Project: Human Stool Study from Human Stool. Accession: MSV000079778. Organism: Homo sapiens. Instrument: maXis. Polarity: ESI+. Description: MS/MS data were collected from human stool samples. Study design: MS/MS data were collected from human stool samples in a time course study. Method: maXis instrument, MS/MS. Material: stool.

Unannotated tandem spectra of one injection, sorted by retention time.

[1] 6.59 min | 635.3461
MAJOR [over 10%]: 102.061, 124.073, 133.078, 146.084, 155.089, 166.078, 168.097, 177.101, 180.091, 221.125, 347.139 | MINOR [up to 10%]: 111.066, 113.052, 115.068, 117.084, 131.060, 134.083, 135.085, 139.041, 144.067, 149.071, 168.056, 174.064, 175.085, 178.105, 188.091, 190.105, 196.074, 199.115, 210.104, 219.109, 265.149, 305.165, 344.151, 470.234, 525.265

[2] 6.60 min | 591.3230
MAJOR [over 10%]: 102.061, 124.073, 133.078, 146.085, 155.090, 177.102, 221.125 | MINOR [up to 10%]: 89.053, 111.065, 113.051, 115.069, 117.083, 120.069, 131.061, 134.082, 137.054, 138.022, 144.068, 159.092, 164.094, 166.079, 168.096, 175.086, 178.103, 179.105, 180.090, 190.108, 199.114, 219.108, 283.154, 299.154, 309.175, 345.161, 393.184, 470.234, 525.255

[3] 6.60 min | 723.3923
MAJOR [over 10%]: 102.061, 111.067, 113.053, 124.072, 133.078, 134.081, 144.067, 146.084, 155.092, 159.090, 166.080, 168.095, 177.102, 180.092, 221.125 | MINOR [up to 10%]: 117.085, 120.073, 122.052, 131.054, 143.057, 155.061, 157.075, 160.033, 188.096, 193.096, 199.108, 201.095, 209.094, 212.119, 243.132, 265.147, 292.118, 309.167, 344.168, 393.185, 437.201

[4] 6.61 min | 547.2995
MAJOR [over 10%]: 102.061, 124.073, 133.078, 146.085, 155.089, 177.102 | MINOR [up to 10%]: 111.066, 113.052, 115.067, 117.084, 125.078, 131.061, 134.081, 138.024, 142.083, 152.051, 157.076, 159.091, 166.080, 168.096, 174.061, 175.086, 178.104, 199.114, 221.124, 265.150, 300.165, 349.158, 437.211, 481.235

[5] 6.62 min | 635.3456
MAJOR [over 10%]: 102.061, 124.073, 133.078, 146.084, 155.090, 177.102, 180.091, 221.125, 347.138 | MINOR [up to 10%]: 111.064, 113.052, 115.068, 117.081, 125.078, 131.063, 134.083, 144.067, 156.090, 157.076, 159.090, 164.093, 168.056, 168.096, 175.087, 178.104, 188.090, 199.113, 240.090, 287.124, 305.167, 331.158, 344.158, 345.161, 470.236, 525.251, 613.317

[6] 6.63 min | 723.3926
MAJOR [over 10%]: 102.060, 124.073, 133.077, 137.055, 144.066, 146.084, 155.089, 168.095, 175.084, 177.102, 221.124, 265.148 | MINOR [up to 10%]: 115.068, 117.083, 124.012, 131.059, 152.067, 164.096, 166.078, 178.104, 180.091, 188.091, 190.108, 199.109, 222.125, 234.130, 245.118, 291.157, 303.148, 305.169, 331.164, 415.229, 420.179, 431.068, 437.206, 525.251

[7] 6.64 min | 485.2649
MAJOR [over 10%]: 102.061, 124.072, 133.077, 134.082, 146.085, 155.090, 177.102 | MINOR [up to 10%]: 111.066, 113.051, 137.031, 144.064, 147.026, 147.075, 152.051, 174.065, 178.100, 184.057, 188.090, 190.107, 205.092, 213.784, 221.123, 222.133, 233.054, 240.103, 271.188, 295.098, 303.147, 381.256, 403.186, 410.282, 428.286, 429.290, 437.211, 470.303, 471.240

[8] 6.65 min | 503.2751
MAJOR [over 10%]: 102.061, 124.074, 133.078, 146.085, 155.089, 177.103, 221.125 | MINOR [up to 10%]: 89.052, 103.065, 107.078, 111.065, 115.067, 117.047, 117.083, 126.037, 130.040, 131.063, 134.082, 138.023, 144.067, 159.087, 166.084, 167.086, 168.095, 175.087, 178.103, 180.093, 196.074, 218.086, 239.134, 251.068, 265.143, 277.073, 283.155, 327.180, 381.186

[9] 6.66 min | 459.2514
MAJOR [over 10%]: 102.060, 107.077, 119.086, 120.075, 124.074, 127.092, 131.062, 133.040, 133.077, 145.987, 146.085, 147.069, 148.071, 152.047, 155.088, 166.074, 171.024, 173.120, 174.069, 176.157, 177.101, 180.092, 181.069, 182.062, 194.104, 200.148, 223.137, 227.083, 262.113, 266.168, 269.140, 272.054, 295.196, 317.121, 349.166, 447.704

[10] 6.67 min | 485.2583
MAJOR [over 10%]: 102.059, 124.070, 133.076, 146.082, 152.048, 155.087, 177.098, 271.187, 428.282 | MINOR [up to 10%]: 113.052, 115.066, 117.082, 121.095, 122.083, 131.059, 134.081, 135.089, 139.041, 144.066, 161.050, 161.123, 168.095, 174.059, 175.082, 178.105, 180.089, 196.072, 199.100, 218.081, 221.116, 233.050, 277.075, 381.244, 410.275, 424.177, 447.198

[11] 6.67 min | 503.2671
MAJOR [over 10%]: 102.059, 124.071, 133.076, 146.082, 155.086, 177.099 | MINOR [up to 10%]: 111.064, 113.052, 115.070, 117.081, 131.062, 134.079, 137.052, 139.043, 144.067, 145.009, 166.079, 168.094, 174.057, 175.085, 176.089, 178.103, 180.087, 190.103, 191.158, 196.074, 199.112, 221.123, 233.054, 262.105, 277.076, 327.174, 393.181, 403.179, 437.196, 479.197

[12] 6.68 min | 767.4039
MAJOR [over 10%]: 102.059, 124.071, 133.076, 144.068, 146.083, 155.087, 168.092, 177.098, 178.100, 180.088, 190.106, 221.122, 303.146 | MINOR [up to 10%]: 110.067, 113.050, 117.082, 131.061, 135.089, 136.065, 137.054, 147.026, 159.089, 166.077, 175.082, 199.107, 210.098, 262.107, 263.115, 265.144, 283.151, 304.153, 305.163, 472.216, 525.239, 570.276, 595.305

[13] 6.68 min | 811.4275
MAJOR [over 10%]: 102.059, 124.071, 133.076, 146.081, 155.086, 168.095, 177.098, 180.087, 221.121, 303.150 | MINOR [up to 10%]: 113.051, 115.065, 117.080, 125.070, 131.059, 134.079, 135.088, 144.066, 151.032, 155.053, 159.094, 175.081, 181.088, 190.109, 195.105, 196.070, 199.108, 207.764, 243.137, 374.289, 380.915, 408.719, 427.129, 465.196, 569.047, 788.373

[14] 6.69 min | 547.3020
MAJOR [over 10%]: 102.061, 111.066, 124.073, 133.079, 146.086, 155.090, 177.102, 221.126 | MINOR [up to 10%]: 89.054, 113.053, 115.069, 117.049, 117.084, 131.061, 134.081, 135.090, 137.052, 139.043, 144.071, 147.032, 152.051, 159.092, 168.098, 175.085, 177.143, 178.105, 180.091, 199.112, 218.089, 219.112, 265.149, 300.166, 309.178, 327.182, 349.169, 481.231

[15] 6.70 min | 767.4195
MAJOR [over 10%]: 102.062, 117.085, 124.073, 131.052, 133.078, 134.079, 137.058, 144.068, 146.085, 155.089, 166.082, 168.096, 175.081, 176.092, 177.102, 180.092, 188.097, 196.077, 199.116, 203.116, 210.105, 221.127, 270.105, 283.156 | MINOR [up to 10%]: 157.072, 178.107, 201.099, 212.126, 219.116, 239.128, 243.095, 265.153, 293.167, 309.166, 601.295, 745.399

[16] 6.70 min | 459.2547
MAJOR [over 10%]: 102.061, 103.066, 123.045, 124.094, 126.082, 130.044, 133.078, 135.110, 137.050, 138.083, 142.130, 146.088, 147.031, 152.046, 155.088, 159.110, 168.098, 173.058, 173.122, 174.053, 177.100, 178.105, 180.089, 185.127, 194.108, 199.145, 205.084, 237.089, 241.149, 249.109, 262.109, 297.186, 308.088, 315.153, 357.180, 411.150

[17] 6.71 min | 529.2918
MAJOR [over 10%]: 102.061, 124.074, 133.078, 146.085, 155.090, 177.102 | MINOR [up to 10%]: 111.066, 113.053, 115.069, 117.084, 131.061, 134.081, 138.027, 142.089, 144.069, 147.033, 159.094, 161.057, 164.094, 166.078, 168.096, 174.063, 175.087, 178.106, 180.091, 188.093, 196.075, 207.041, 221.128, 239.134, 277.079, 283.158, 327.184, 393.190, 416.188, 481.236

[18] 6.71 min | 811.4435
MAJOR [over 10%]: 71.021, 102.060, 117.084, 124.073, 129.094, 131.062, 133.079, 144.069, 146.085, 147.089, 151.052, 155.063, 155.089, 157.077, 168.095, 169.099, 174.064, 177.103, 180.092, 199.114, 201.083, 205.091, 206.113, 219.115, 221.128, 234.142, 264.105, 301.146, 303.153, 326.400, 358.153, 363.105, 394.188, 465.189, 510.191, 705.179

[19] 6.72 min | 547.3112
MAJOR [over 10%]: 102.063, 124.076, 133.081, 146.088, 155.093, 177.106 | MINOR [up to 10%]: 89.055, 103.068, 111.068, 113.056, 115.071, 117.087, 131.064, 134.085, 142.084, 144.072, 147.034, 152.053, 159.096, 164.097, 166.080, 168.100, 175.090, 178.108, 180.098, 190.113, 196.078, 199.117, 221.130, 265.153, 321.106, 393.188, 459.272

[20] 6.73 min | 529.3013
MAJOR [over 10%]: 102.063, 111.069, 124.076, 133.081, 146.087, 155.093, 168.099, 177.106 | MINOR [up to 10%]: 110.059, 113.057, 115.072, 117.086, 131.063, 134.084, 137.058, 142.084, 144.072, 152.053, 159.096, 166.083, 174.064, 175.090, 178.108, 179.117, 190.110, 199.114, 218.090, 221.130, 239.079, 262.110, 283.162, 349.172, 375.176, 393.191, 404.164, 481.246

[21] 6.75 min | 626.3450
MAJOR [over 10%]: 102.062, 124.074, 133.079, 146.085, 155.091, 168.097, 177.103, 221.125 | MINOR [up to 10%]: 111.065, 113.053, 115.069, 117.084, 131.062, 134.081, 137.055, 142.082, 144.070, 157.080, 159.092, 166.078, 175.088, 178.106, 180.093, 188.092, 199.116, 210.102, 212.121, 219.113, 222.131, 239.143, 284.128, 309.176, 327.185, 349.163, 393.186, 525.255

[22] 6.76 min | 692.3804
MAJOR [over 10%]: 102.061, 124.073, 133.078, 144.068, 146.086, 155.090, 168.096, 177.103, 221.126 | MINOR [up to 10%]: 111.065, 113.054, 117.085, 131.062, 132.067, 134.082, 137.053, 157.073, 166.079, 174.068, 175.085, 178.106, 180.091, 188.093, 190.111, 196.076, 199.116, 201.098, 210.108, 265.146, 278.085, 301.127, 309.184, 334.112, 351.109, 437.208, 683.348

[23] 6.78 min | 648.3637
MAJOR [over 10%]: 102.063, 124.075, 133.080, 146.087, 155.092, 166.082, 177.106, 221.129 | MINOR [up to 10%]: 89.054, 113.055, 115.070, 117.086, 131.066, 134.084, 137.057, 144.070, 159.095, 168.099, 175.088, 178.109, 180.096, 181.093, 188.096, 190.111, 195.113, 199.117, 210.112, 219.115, 283.163, 309.189, 349.164, 359.058, 393.200, 525.260, 611.293, 613.320

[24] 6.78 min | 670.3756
MAJOR [over 10%]: 102.063, 117.085, 124.075, 133.080, 144.070, 146.088, 155.093, 166.081, 168.098, 175.087, 177.104, 221.129 | MINOR [up to 10%]: 111.070, 115.068, 125.075, 131.065, 134.082, 135.100, 137.058, 142.092, 151.051, 159.096, 161.110, 178.107, 180.093, 190.112, 196.078, 199.087, 199.115, 212.122, 219.113, 232.117, 265.152, 371.220, 437.221, 613.313

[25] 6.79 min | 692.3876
MAJOR [over 10%]: 102.063, 111.067, 124.075, 133.080, 146.088, 155.091, 166.082, 168.099, 177.105, 180.094, 188.093, 221.129 | MINOR [up to 10%]: 113.053, 115.070, 117.084, 118.091, 122.054, 131.062, 134.083, 144.069, 147.031, 149.085, 157.081, 160.042, 165.073, 175.089, 178.106, 187.086, 199.117, 219.113, 224.144, 249.108, 265.156, 349.170, 397.185, 657.329

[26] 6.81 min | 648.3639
MAJOR [over 10%]: 102.063, 124.075, 133.081, 144.071, 146.087, 155.092, 168.099, 177.105, 178.109, 180.094, 221.130 | MINOR [up to 10%]: 111.068, 113.055, 117.085, 120.073, 131.066, 134.084, 135.093, 137.057, 138.027, 159.096, 165.059, 166.084, 174.068, 175.089, 188.095, 193.106, 196.076, 199.117, 201.110, 204.066, 219.111, 331.159, 371.216, 393.194, 481.238

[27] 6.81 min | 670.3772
MAJOR [over 10%]: 102.063, 124.075, 131.064, 133.081, 134.084, 144.070, 146.087, 155.093, 166.084, 168.100, 175.089, 177.105, 178.109, 221.128 | MINOR [up to 10%]: 111.069, 113.055, 115.069, 117.085, 137.057, 142.085, 159.094, 165.075, 177.133, 180.093, 188.096, 196.079, 199.116, 219.116, 239.141, 241.120, 265.156, 327.192, 368.170, 393.193, 437.225, 481.238

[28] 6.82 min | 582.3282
MAJOR [over 10%]: 102.063, 124.076, 133.081, 146.087, 155.093, 168.098, 177.105 | MINOR [up to 10%]: 89.054, 111.068, 113.056, 115.071, 117.086, 125.078, 131.065, 134.084, 139.042, 144.070, 159.097, 166.082, 174.065, 175.090, 178.108, 180.096, 188.097, 190.112, 196.078, 199.091, 199.117, 221.130, 222.134, 233.059, 265.150, 271.084, 283.161, 437.217, 569.296

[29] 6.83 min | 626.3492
MAJOR [over 10%]: 102.063, 124.075, 133.080, 146.087, 155.092, 168.099, 177.104 | MINOR [up to 10%]: 111.068, 113.054, 115.069, 117.086, 134.084, 137.056, 144.069, 152.052, 159.095, 160.038, 166.080, 174.064, 175.087, 178.107, 188.094, 190.109, 199.118, 221.128, 222.134, 239.140, 254.132, 265.146, 275.165, 305.134, 393.192, 437.215, 481.239, 570.294, 623.009

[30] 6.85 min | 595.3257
MAJOR [over 10%]: 102.062, 124.075, 133.080, 146.086, 155.091, 166.082, 177.103, 180.094, 345.164, 470.242, 595.320 | MINOR [up to 10%]: 111.066, 113.055, 115.068, 117.084, 131.063, 134.084, 137.055, 144.069, 159.092, 164.097, 168.098, 174.065, 175.089, 178.105, 188.093, 190.110, 199.116, 221.128, 301.137, 303.158, 344.153, 346.168, 437.213, 471.244, 481.243

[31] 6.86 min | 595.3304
MAJOR [over 10%]: 102.063, 124.075, 133.081, 144.070, 146.088, 155.093, 168.100, 177.105, 180.095, 345.168, 470.247, 471.249, 595.326 | MINOR [up to 10%]: 111.065, 115.072, 117.087, 131.063, 134.084, 137.057, 152.054, 166.081, 175.090, 178.105, 181.099, 188.095, 196.078, 221.129, 227.094, 262.119, 301.148, 303.157, 344.162, 346.172, 393.192, 437.223, 525.272

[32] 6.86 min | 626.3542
MAJOR [over 10%]: 102.063, 124.075, 133.081, 144.072, 146.088, 155.093, 159.093, 168.098, 177.105, 221.128 | MINOR [up to 10%]: 113.056, 115.071, 117.087, 131.066, 134.084, 138.026, 143.065, 150.086, 152.052, 160.104, 166.081, 175.088, 178.110, 180.095, 188.095, 210.048, 210.107, 265.157, 276.140, 287.136, 293.181, 315.153, 437.216, 481.239, 525.261, 623.004

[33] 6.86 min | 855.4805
MAJOR [over 10%]: 102.064, 124.077, 129.050, 133.080, 134.065, 134.085, 137.057, 144.070, 155.090, 168.099, 173.072, 175.092, 177.104, 178.109, 180.092, 193.771, 210.107, 230.108, 235.782, 254.127, 272.175, 286.135, 303.152, 305.168, 328.161, 341.101, 362.937, 368.169, 375.691, 377.276, 382.059, 393.194, 396.162, 400.455, 437.224, 776.637

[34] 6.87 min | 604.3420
MAJOR [over 10%]: 102.064, 124.075, 133.081, 144.071, 146.088, 155.093, 168.099, 177.106 | MINOR [up to 10%]: 89.054, 111.067, 113.055, 115.070, 117.086, 131.064, 134.084, 142.089, 159.097, 166.083, 174.063, 175.088, 178.108, 180.096, 188.096, 196.076, 199.119, 219.116, 221.129, 233.060, 239.145, 265.157, 301.141, 305.148, 315.039, 437.218, 480.105, 569.293

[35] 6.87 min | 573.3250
MAJOR [over 10%]: 102.063, 124.075, 133.080, 134.084, 144.071, 146.088, 155.094, 168.098, 177.105 | MINOR [up to 10%]: 111.070, 113.056, 115.069, 117.085, 131.055, 131.062, 137.057, 147.031, 159.096, 166.082, 174.066, 178.108, 180.095, 188.095, 190.112, 196.078, 199.117, 218.090, 221.130, 240.108, 283.163, 287.136, 305.148, 306.145, 347.147, 481.238, 569.293

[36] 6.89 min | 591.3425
MAJOR [over 10%]: 102.065, 124.077, 133.082, 144.072, 146.090, 155.095, 168.101, 177.107, 180.096, 221.130, 303.160, 470.251 | MINOR [up to 10%]: 111.069, 113.056, 115.073, 117.087, 131.064, 134.088, 137.062, 149.080, 152.056, 159.097, 166.083, 174.066, 175.089, 178.110, 190.118, 196.082, 199.122, 299.046, 301.144, 344.162, 345.169, 393.206, 464.120, 481.257

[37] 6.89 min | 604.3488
MAJOR [over 10%]: 102.064, 124.077, 133.082, 144.073, 146.090, 155.095, 168.102, 177.107, 180.097 | MINOR [up to 10%]: 111.070, 113.056, 115.071, 117.086, 131.064, 134.085, 137.057, 138.024, 152.059, 159.099, 166.085, 174.070, 175.094, 178.109, 188.100, 190.116, 221.133, 232.119, 239.140, 301.142, 315.040, 393.199, 437.219, 480.112, 480.235, 481.100, 569.293

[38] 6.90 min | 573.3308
MAJOR [over 10%]: 102.064, 117.086, 124.078, 133.082, 146.089, 155.095, 168.102, 177.107 | MINOR [up to 10%]: 111.069, 113.059, 131.065, 134.084, 137.061, 139.046, 142.087, 144.074, 159.097, 160.048, 166.085, 174.066, 175.088, 178.110, 180.096, 181.083, 188.097, 199.120, 210.112, 218.092, 221.133, 243.109, 262.117, 265.159, 349.170, 375.188, 437.221, 525.271

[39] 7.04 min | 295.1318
MAJOR [over 10%]: 103.054, 107.048, 121.063, 122.067, 133.063, 145.062, 147.078, 149.057, 173.058, 187.073 | MINOR [up to 10%]: 91.053, 104.056, 105.072, 108.052, 108.077, 110.066, 117.069, 131.046, 133.103, 137.059, 142.072, 146.042, 147.121, 148.083, 151.040, 152.993, 168.098, 169.063, 171.076, 175.072, 196.072, 252.129, 262.090, 280.121, 281.112, 293.269

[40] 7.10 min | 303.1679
MAJOR [over 10%]: 60.063, 96.939, 105.068, 110.053, 115.053, 120.081, 130.078, 131.971, 133.096, 141.055, 146.112, 149.093, 154.082, 161.058, 162.091, 163.095, 166.074, 167.035, 170.065, 180.100, 180.138, 181.105, 186.115, 187.106, 190.062, 190.166, 215.149, 218.080, 220.205, 224.056, 242.121, 243.154, 249.105, 254.096, 257.077, 260.085
